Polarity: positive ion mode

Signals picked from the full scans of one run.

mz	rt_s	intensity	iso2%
644.934	180	3.2e3	-
436.752	180	6.4e3	-
664.662	180	5.0e3	-
527.249	180	3.3e3	-
342.238	180	4.2e3	-
524.780	180	3.4e3	-
766.393	181	1.1e4	-
809.431	181	9.2e3	-
511.267	181	9.0e3	-
508.006	181	7.3e3	-
507.758	181	7.0e3	-
552.608	181	6.7e3	-
610.008	181	5.7e3	-
237.210	181	4.3e3	-
414.708	181	3.2e3	-
676.670	181	3.2e3	-
316.054	181	2.0e4	-
198.939	181	1.8e4	-
188.919	181	1.5e4	-
231.907	181	9.7e3	-
273.955	181	9.2e3	-
280.097	181	7.4e3	-
229.143	181	4.4e3	-
352.837	181	6.7e3	-
566.271	181	4.8e3	-
564.268	181	4.6e3	-
783.356	181	4.2e3	-
333.827	181	3.9e3	-
482.214	181	3.5e3	-
543.802	182	1.0e4	-
955.390	182	7.4e3	-
649.917	182	6.1e3	-
518.304	182	4.6e3	-
753.879	182	4.0e3	-
456.675	182	3.5e3	-
427.167	182	1.4e4	-
472.768	182	1.0e4	-
425.455	182	7.2e3	-
409.537	182	6.5e3	-
467.578	182	5.4e3	-
565.786	182	4.7e3	-
841.409	182	4.6e3	-
548.277	182	4.6e3	-
652.355	182	4.6e3	-
646.324	182	4.5e3	-
830.422	182	1.4e4	-
566.601	182	1.0e4	-
608.385	182	6.6e3	-
429.162	182	5.1e3	-
547.950	182	5.0e3	-
605.813	182	4.3e3	-
810.195	182	4.3e3	-
425.702	182	4.3e3	-
363.165	182	4.0e3	-
434.698	182	3.9e3	-
613.799	182	3.9e3	-
616.804	182	3.7e3	-
449.145	182	3.6e3	-
433.247	182	3.4e3	-
849.399	182	3.3e3	-
760.884	182	3.2e3	-
527.315	182	3.1e3	-
485.583	183	6.2e3	-
453.674	183	5.6e3	-
810.030	183	5.4e3	-
665.351	183	8.5e3	-
274.137	183	3.7e3	-
694.606	183	3.5e3	-
520.264	183	1.2e4	-
646.842	183	5.4e3	-
779.896	183	3.6e3	-
282.903	183	3.2e3	-
492.596	184	3.9e3	-
779.888	184	3.3e3	-
633.824	184	1.0e4	-
634.078	184	7.2e3	-
540.042	184	5.4e3	-
572.311	184	5.3e3	-
844.760	184	5.1e3	-
539.791	184	4.6e3	-
607.562	184	4.0e3	-
844.415	184	4.0e3	-
643.313	184	3.9e3	-
643.058	184	3.2e3	-
515.419	184	1.9e4	-
607.311	184	4.6e3	-
491.941	185	5.9e3	-
496.588	185	5.6e3	-
721.347	185	4.1e3	-
741.334	185	3.3e3	-
817.934	185	3.3e3	-
481.234	185	1.3e4	-
457.176	185	1.1e4	-
536.251	185	7.5e3	-
722.367	185	5.1e3	-
614.296	185	4.3e3	-
627.986	185	4.3e3	-
558.611	185	3.5e3	-
112.978	185	1.4e4	-
409.862	185	1.2e4	-
436.252	185	5.5e3	-
605.887	185	5.2e3	-
606.303	185	4.4e3	-
722.118	185	3.7e3	-
427.484	185	3.5e3	-
479.157	185	3.4e3	-
834.978	185	3.3e3	-
556.990	185	1.4e4	-
255.942	185	1.2e4	-
756.849	185	7.4e3	-
569.300	185	7.0e3	-
744.374	185	6.8e3	-
605.686	185	5.8e3	-
756.602	185	4.9e3	-
605.485	185	4.6e3	-
743.872	185	4.5e3	-
652.410	185	4.2e3	-
218.974	185	4.1e3	-
569.098	185	4.1e3	-
508.899	185	3.8e3	-
711.615	185	3.7e3	-
427.734	185	3.6e3	-
848.411	185	3.4e3	-
564.305	185	3.1e3	-
470.527	185	3.1e3	-
543.301	186	5.7e3	-
442.755	186	9.5e3	-
443.007	186	8.4e3	-
741.170	186	3.2e3	-
808.436	186	3.1e3	-
651.830	186	3.1e3	-
243.206	186	1.3e4	-
539.299	186	1.0e4	-
537.239	186	3.3e3	-
590.343	186	3.2e3	-
236.073	186	3.1e3	-
726.341	187	1.8e4	-
651.326	187	1.0e4	-
536.573	187	7.1e3	-
785.074	187	4.4e3	-
402.678	187	3.9e3	-
402.932	187	3.2e3	-
612.067	187	8.7e3	-
497.216	187	7.2e3	-
611.817	187	6.8e3	-
492.743	187	4.3e3	-
540.276	187	3.9e3	-
815.750	187	3.7e3	-
688.831	187	3.7e3	-
621.553	187	3.1e3	-
482.248	187	1.4e4	-
962.489	187	1.3e4	-
500.724	187	1.1e4	-
984.473	187	9.5e3	-
461.754	187	8.5e3	-
793.439	187	7.1e3	-
675.352	187	5.0e3	-
463.706	187	4.8e3	-
552.302	187	4.7e3	-
978.464	187	4.5e3	-
120.079	187	3.6e3	-
308.173	187	3.5e3	-
556.328	187	3.3e3	-
446.261	187	3.3e3	-
497.721	188	7.1e3	-
321.499	188	7.1e3	-
503.735	188	6.9e3	-
675.964	188	4.2e3	-
300.122	188	3.3e3	-
521.280	188	9.3e3	-
498.230	188	4.2e3	-
848.425	188	3.6e3	-
701.690	188	6.4e3	-
536.006	188	3.9e3	-
273.166	189	1.2e4	-
714.351	189	1.2e4	-
736.316	189	4.4e3	-
692.866	189	3.8e3	-
169.045	189	3.6e3	-
545.256	189	3.4e3	-
440.870	189	3.3e3	-
713.685	189	1.2e4	-
491.215	189	9.6e3	-
573.301	189	4.7e3	-
713.421	189	3.8e3	-
573.501	189	3.6e3	-
897.998	189	3.6e3	-
716.626	189	3.6e3	-
478.563	189	3.4e3	-
229.139	189	1.2e4	-
217.107	189	7.5e3	-
471.925	189	5.5e3	-
898.138	189	4.6e3	-
658.926	189	4.3e3	-
716.375	189	4.1e3	-
659.652	189	3.5e3	-
301.071	189	3.4e3	-
623.564	189	3.2e3	-
616.908	190	1.7e4	-
923.858	190	1.6e4	-
915.873	190	1.1e4	-
711.028	190	1.1e4	-
600.000	190	8.4e3	-
450.503	190	5.6e3	-
450.252	190	5.4e3	-
610.915	190	5.2e3	-
543.258	190	5.0e3	-
603.595	190	4.5e3	-
173.080	190	4.1e3	-
724.349	190	3.9e3	-
968.915	190	3.9e3	-
572.838	190	3.8e3	-
617.581	190	3.7e3	-
627.542	190	3.6e3	-
628.891	190	7.0e3	-
460.253	190	3.7e3	-
743.399	190	3.2e3	-
495.604	190	8.4e3	-
609.303	190	7.3e3	-
273.955	190	4.7e3	-
126.996	190	3.8e3	-
204.105	190	1.9e4	-
527.945	190	7.4e3	-
187.078	190	4.1e3	-
569.272	191	1.2e4	-
477.308	191	7.2e3	-
800.408	191	4.9e3	-
505.296	191	4.4e3	-
229.142	191	9.9e3	-
544.280	191	6.4e3	-
257.979	191	4.4e3	-
521.804	191	3.1e3	-
546.591	192	3.9e3	-
272.933	192	7.9e3	-
604.065	192	6.0e3	-
702.041	192	4.3e3	-
711.377	192	3.7e3	-
613.798	192	3.3e3	-
604.314	192	8.3e3	-
503.243	192	7.2e3	-
670.658	192	5.6e3	-
764.704	192	4.7e3	-
805.079	192	4.4e3	-
702.295	192	3.9e3	-
671.324	192	3.6e3	-
711.527	192	3.3e3	-
503.496	193	7.2e3	-
922.729	193	5.1e3	-
548.792	193	4.9e3	-
255.942	193	1.3e4	-
188.069	193	4.2e3	-
524.703	193	3.6e3	-
271.117	193	3.5e3	-
742.390	194	3.4e3	-
566.290	194	3.3e3	-
840.947	194	1.9e4	-
738.904	194	1.6e4	-
573.620	194	1.4e4	-
430.468	194	1.3e4	-
829.442	194	7.8e3	-
874.625	194	6.2e3	-
874.823	194	4.9e3	-
791.420	194	4.8e3	-
851.936	194	3.7e3	-
586.268	194	3.5e3	-
859.923	194	3.3e3	-
431.708	194	1.3e4	-
430.722	194	9.8e3	-
568.629	194	4.3e3	-
692.356	194	3.1e3	-
255.945	195	1.2e4	-
279.092	195	8.8e3	-
659.986	195	4.4e3	-
655.328	195	3.9e3	-
645.596	195	1.6e4	-
645.343	195	1.4e4	-
860.457	195	9.4e3	-
860.786	195	6.4e3	-
626.839	195	6.1e3	-
655.086	195	5.4e3	-
626.584	195	4.8e3	-
861.122	195	4.3e3	-
524.268	195	4.0e3	-
802.425	195	4.0e3	-
873.102	195	3.4e3	-
405.673	195	3.4e3	-
627.332	195	3.3e3	-
622.347	196	1.8e4	-
427.887	196	8.4e3	-
633.341	196	7.8e3	-
580.309	196	4.5e3	-
601.221	196	4.2e3	-
259.199	196	2.0e4	-
633.335	196	7.3e3	-
641.319	196	7.3e3	-
900.826	196	4.8e3	-
273.955	196	4.6e3	-
901.032	196	4.5e3	-
257.975	196	4.3e3	-
256.954	196	3.1e3	-
203.063	196	9.7e3	-
718.027	196	9.2e3	-
932.052	196	7.8e3	-
272.936	196	7.5e3	-
932.248	196	7.0e3	-
931.848	196	6.0e3	-
126.991	196	4.2e3	-
932.652	196	3.8e3	-
900.629	196	3.5e3	-
548.513	196	3.2e3	-
666.342	196	7.8e3	-
818.171	196	4.0e3	-
683.014	196	3.4e3	-
666.351	197	7.2e3	-
553.678	197	5.1e3	-
679.844	197	5.0e3	-
553.877	197	4.3e3	-
691.849	197	3.2e3	-
149.044	197	4.5e3	-
256.168	197	3.1e3	-
273.951	197	4.6e3	-
437.776	197	3.7e3	-
255.010	198	3.2e3	-
255.945	198	1.3e4	-
315.077	198	4.3e3	-
741.707	198	1.1e4	-
557.299	198	9.3e3	-
550.628	198	5.1e3	-
566.270	198	5.0e3	-
736.384	198	4.3e3	-
742.703	198	4.3e3	-
471.942	198	4.2e3	-
642.317	198	3.7e3	-
754.688	198	3.3e3	-
642.516	198	3.3e3	-
566.017	198	3.3e3	-
231.907	199	5.9e3	-
414.887	199	4.6e3	-
257.975	199	4.7e3	-
796.080	199	3.8e3	-
285.131	199	1.6e4	-
597.567	199	9.8e3	-
597.317	199	9.1e3	-
664.811	199	5.2e3	-
712.010	199	5.0e3	-
801.164	199	4.0e3	-
841.335	199	3.2e3	-
185.114	200	2.0e4	-
952.520	200	1.7e4	-
591.643	200	1.4e4	-
797.975	200	1.3e4	-
797.771	200	1.2e4	-
846.167	200	1.0e4	-
798.175	200	1.0e4	-
790.384	200	8.0e3	-
996.959	200	7.7e3	-
790.183	200	7.4e3	-
798.376	200	7.0e3	-
232.927	200	6.6e3	-
592.313	200	6.4e3	-
790.590	200	5.8e3	-
797.568	200	5.7e3	-
953.078	200	5.6e3	-
830.511	200	5.3e3	-
664.979	200	5.1e3	-
861.272	200	4.9e3	-
830.674	200	4.8e3	-
743.393	200	4.8e3	-
247.083	200	4.3e3	-
993.218	200	4.1e3	-
794.774	200	3.7e3	-
759.074	200	3.7e3	-
794.978	200	3.5e3	-
805.368	200	3.4e3	-
992.968	200	3.4e3	-
805.566	200	3.4e3	-
956.732	200	3.2e3	-
779.795	200	2.1e4	-
952.634	200	1.7e4	-
705.224	200	1.6e4	-
659.828	200	1.4e4	-
505.153	200	1.1e4	-
952.969	200	7.8e3	-
766.779	200	7.1e3	-
472.276	200	6.3e3	-
861.165	200	4.7e3	-
789.982	200	4.6e3	-
605.971	200	4.6e3	-
247.086	200	4.6e3	-
507.151	200	4.4e3	-
956.969	200	4.1e3	-
361.139	200	3.7e3	-
886.951	200	3.3e3	-
794.579	200	3.3e3	-
859.670	200	3.3e3	-
769.153	200	1.7e4	-
769.341	200	1.6e4	-
705.310	200	1.3e4	-
952.410	200	1.3e4	-
845.969	200	1.1e4	-
